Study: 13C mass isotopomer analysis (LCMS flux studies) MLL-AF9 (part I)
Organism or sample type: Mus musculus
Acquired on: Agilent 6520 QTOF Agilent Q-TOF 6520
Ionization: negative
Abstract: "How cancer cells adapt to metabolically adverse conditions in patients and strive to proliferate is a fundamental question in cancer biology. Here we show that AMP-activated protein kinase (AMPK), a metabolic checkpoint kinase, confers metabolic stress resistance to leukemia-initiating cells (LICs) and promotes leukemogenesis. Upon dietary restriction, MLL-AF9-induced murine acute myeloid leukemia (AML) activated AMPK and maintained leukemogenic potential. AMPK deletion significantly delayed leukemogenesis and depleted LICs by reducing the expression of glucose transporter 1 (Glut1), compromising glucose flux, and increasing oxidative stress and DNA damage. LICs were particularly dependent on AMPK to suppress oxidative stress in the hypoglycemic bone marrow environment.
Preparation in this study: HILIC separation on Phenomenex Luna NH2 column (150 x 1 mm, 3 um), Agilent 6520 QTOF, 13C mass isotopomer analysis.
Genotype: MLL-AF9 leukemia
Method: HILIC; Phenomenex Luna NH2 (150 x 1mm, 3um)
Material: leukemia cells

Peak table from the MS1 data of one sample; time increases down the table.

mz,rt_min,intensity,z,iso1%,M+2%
494.044,15.46,2.9e3,1,22,-
314.964,15.46,2.4e3,-,-,-
166.978,15.46,1.6e3,-,-,-
607.362,15.46,1.5e3,-,-,-
710.048,15.48,4.5e3,1,33,-
276.974,15.48,2.2e3,-,-,-
384.985,15.49,5.0e3,-,-,-
122.906,15.49,4.4e3,-,-,-
684.050,15.49,3.5e3,-,-,-
362.005,15.49,2.1e3,-,-,-
305.043,15.49,2.0e3,-,-,-
614.114,15.49,1.7e3,-,-,-
146.045,15.49,1.4e3,-,-,-
709.050,15.49,1.3e3,-,-,-
272.962,15.49,1.2e3,-,-,-
138.979,15.51,3.6e3,-,-,-
306.990,15.51,3.1e3,-,-,-
198.998,15.51,3.0e3,-,-,-
371.013,15.51,2.8e3,-,-,-
618.084,15.51,2.4e3,1,32,-
638.970,15.51,2.1e3,-,-,-
603.000,15.51,1.8e3,-,-,-
459.029,15.51,1.5e3,-,-,-
158.923,15.51,1.4e3,-,-,-
401.024,15.53,5.8e3,-,-,-
310.982,15.53,2.2e3,-,-,-
588.038,15.53,1.5e3,-,-,-
917.931,15.53,1.3e3,1,63,-
127.075,15.54,5.2e3,-,-,-
402.991,15.54,2.6e3,-,-,-
522.042,15.54,2.6e3,-,-,-
78.959,15.54,2.3e3,-,-,-
685.000,15.54,2.2e3,-,-,-
669.021,15.54,2.0e3,-,-,-
215.031,15.54,1.9e3,-,-,-
476.063,15.54,1.8e3,-,-,-
453.017,15.54,1.6e3,-,-,-
172.069,15.54,1.3e3,-,-,-
759.041,15.54,1.3e3,-,-,-
328.946,15.56,3.6e3,-,-,-
176.931,15.56,2.0e3,-,-,-
334.947,15.56,1.3e3,-,-,-
398.015,15.58,3.4e3,-,-,-
252.915,15.58,3.1e3,-,-,-
270.962,15.58,3.1e3,-,-,-
664.116,15.58,2.9e3,1,30,-
156.927,15.58,2.8e3,-,-,-
216.909,15.58,2.2e3,-,-,-
358.001,15.58,1.7e3,-,-,-
461.038,15.58,1.5e3,-,-,-
349.055,15.59,2.5e3,-,-,-
286.967,15.59,2.1e3,-,-,-
480.068,15.59,2.0e3,-,-,-
419.018,15.59,1.8e3,-,-,-
205.036,15.59,1.4e3,-,-,-
327.979,15.59,1.3e3,-,-,-
319.042,15.61,5.5e3,-,-,-
321.049,15.61,3.7e3,-,-,-
489.041,15.61,2.3e3,-,-,-
170.886,15.61,1.9e3,-,-,-
263.005,15.61,1.6e3,-,-,-
243.025,15.61,1.6e3,-,-,-
405.033,15.61,1.5e3,-,-,-
197.956,15.61,1.5e3,-,-,-
198.954,15.63,5.4e3,-,-,-
287.952,15.63,5.1e3,-,-,-
168.989,15.63,4.2e3,-,-,-
336.998,15.63,3.3e3,-,-,-
192.959,15.63,2.6e3,-,-,-
207.068,15.63,2.2e3,-,-,-
188.964,15.63,1.7e3,-,-,-
429.019,15.63,1.6e3,-,-,-
481.051,15.63,1.4e3,-,-,-
197.958,15.63,1.3e3,-,-,-
316.980,15.64,3.3e3,-,-,-
261.034,15.66,3.2e3,-,-,-
675.316,15.66,3.1e3,2,72,-
134.891,15.66,1.9e3,-,-,-
195.808,15.66,1.7e3,-,-,-
264.017,15.66,1.7e3,-,-,-
275.089,15.68,4.2e3,-,-,-
134.865,15.68,1.9e3,-,-,-
782.041,15.68,1.6e3,3,99,-
582.074,15.68,1.6e3,-,-,-
354.050,15.69,2.3e3,-,-,-
635.246,15.69,1.8e3,-,-,-
444.129,15.69,1.8e3,-,-,-
329.090,15.69,1.4e3,-,-,-
330.074,15.69,1.4e3,-,-,-
380.002,15.71,3.8e3,-,-,-
241.057,15.71,2.1e3,-,-,-
327.034,15.71,1.8e3,-,-,-
132.030,15.71,1.8e3,-,-,-
520.106,15.71,1.7e3,-,-,-
388.130,15.71,1.3e3,-,-,-
214.914,15.71,1.3e3,-,-,-
1079.530,15.73,4.9e3,2,98,-
719.351,15.73,4.1e3,3,105,-
381.997,15.73,2.0e3,-,-,-
409.075,15.73,1.9e3,-,-,-
294.047,15.73,1.8e3,-,-,-
271.156,15.73,1.4e3,-,-,-
195.030,15.73,1.3e3,-,-,-
330.065,15.74,2.2e3,-,-,-
200.984,15.74,1.9e3,-,-,-
121.028,15.76,5.1e3,-,-,-
165.020,15.76,3.0e3,-,-,-
669.102,15.76,2.9e3,-,-,-
380.986,15.78,5.8e3,-,-,-
168.988,15.78,3.5e3,-,-,-
165.017,15.78,3.2e3,-,-,-
543.093,15.78,1.3e3,-,-,-
382.990,15.79,4.3e3,1,19,-
280.020,15.79,3.3e3,-,-,-
324.945,15.79,2.5e3,-,-,-
630.110,15.79,2.4e3,1,37,-
396.956,15.79,1.6e3,-,-,-
692.074,15.81,3.6e3,-,-,-
168.991,15.81,3.2e3,-,-,-
478.981,15.81,3.2e3,-,-,-
280.024,15.81,3.0e3,-,-,-
171.003,15.81,1.3e3,-,-,-
653.138,15.83,4.3e3,1,30,14
730.058,15.83,1.3e3,-,-,-
419.985,15.84,5.9e3,1,20,51
502.009,15.84,4.8e3,1,23,-
731.072,15.84,3.1e3,-,-,-
1040.179,15.84,2.8e3,-,-,-
150.980,15.84,2.5e3,-,-,-
261.065,15.84,2.5e3,-,-,-
246.967,15.84,2.4e3,-,-,-
476.072,15.84,2.4e3,-,-,-
174.948,15.84,2.1e3,-,-,-
753.084,15.84,1.7e3,-,-,-
134.047,15.86,6.1e3,-,-,-
112.937,15.86,4.4e3,-,-,-
455.954,15.86,2.9e3,-,-,-
651.097,15.86,1.8e3,1,49,-
1019.251,15.86,1.6e3,1,42,-
767.043,15.86,1.5e3,-,-,-
157.122,15.88,2.6e3,-,-,-
450.028,15.88,2.3e3,1,26,-
986.095,15.88,1.4e3,-,-,-
457.951,15.89,2.1e3,-,-,-
263.005,15.89,1.9e3,-,-,-
509.122,15.91,3.7e3,2,45,-
255.232,15.91,3.1e3,1,15,-
283.264,15.93,2.0e3,-,-,-
218.014,15.93,1.4e3,-,-,-
259.018,15.94,1.7e3,-,-,-
132.867,15.96,1.9e3,-,-,-
443.130,15.98,5.5e3,-,-,-
948.400,15.98,2.9e3,1,68,32
668.789,15.98,2.8e3,2,80,-
399.050,15.98,1.5e3,-,-,-
454.111,15.98,1.4e3,-,-,-
288.067,15.98,1.4e3,-,-,-
517.264,15.98,1.3e3,-,-,-
260.919,15.99,2.9e3,-,-,-
489.273,15.99,1.6e3,-,-,-
330.081,15.99,1.3e3,-,-,-
502.252,15.99,1.3e3,-,-,-
249.033,16.01,4.3e3,-,-,-
519.109,16.01,4.2e3,1,45,53
587.306,16.01,3.7e3,1,50,-
134.865,16.01,2.3e3,-,-,-
573.290,16.01,2.1e3,1,45,-
318.080,16.01,1.5e3,-,-,-
234.921,16.01,1.4e3,-,-,-
120.012,16.03,1.7e3,-,-,-
486.246,16.03,1.6e3,-,-,-
816.172,16.03,1.5e3,-,-,-
168.041,16.03,1.3e3,-,-,-
444.236,16.03,1.3e3,-,-,-
272.019,16.04,2.3e3,-,-,-
442.133,16.06,3.8e3,-,-,-
85.029,16.06,3.5e3,-,-,-
389.120,16.06,1.6e3,-,-,-
195.034,16.06,1.5e3,-,-,-
559.277,16.06,1.5e3,1,45,-
529.282,16.06,1.4e3,-,-,-
313.907,16.06,1.3e3,-,-,-
810.735,16.08,3.2e3,3,142,-
260.918,16.08,3.1e3,-,-,-
470.254,16.08,2.4e3,-,-,-
380.905,16.08,1.9e3,-,-,-
845.363,16.08,1.2e3,1,63,-
276.930,16.09,3.5e3,1,20,-
122.905,16.09,2.1e3,-,-,-
327.032,16.09,2.0e3,-,-,-
195.808,16.09,1.7e3,-,-,-
317.094,16.09,1.4e3,-,-,-
140.916,16.09,1.4e3,-,-,-
257.924,16.11,6.0e3,-,-,-
312.907,16.11,4.6e3,-,-,-
345.089,16.11,3.4e3,-,-,-
314.904,16.11,2.2e3,-,-,-
331.103,16.11,1.9e3,-,-,-
261.059,16.11,1.6e3,-,-,-
517.255,16.11,1.4e3,-,-,-
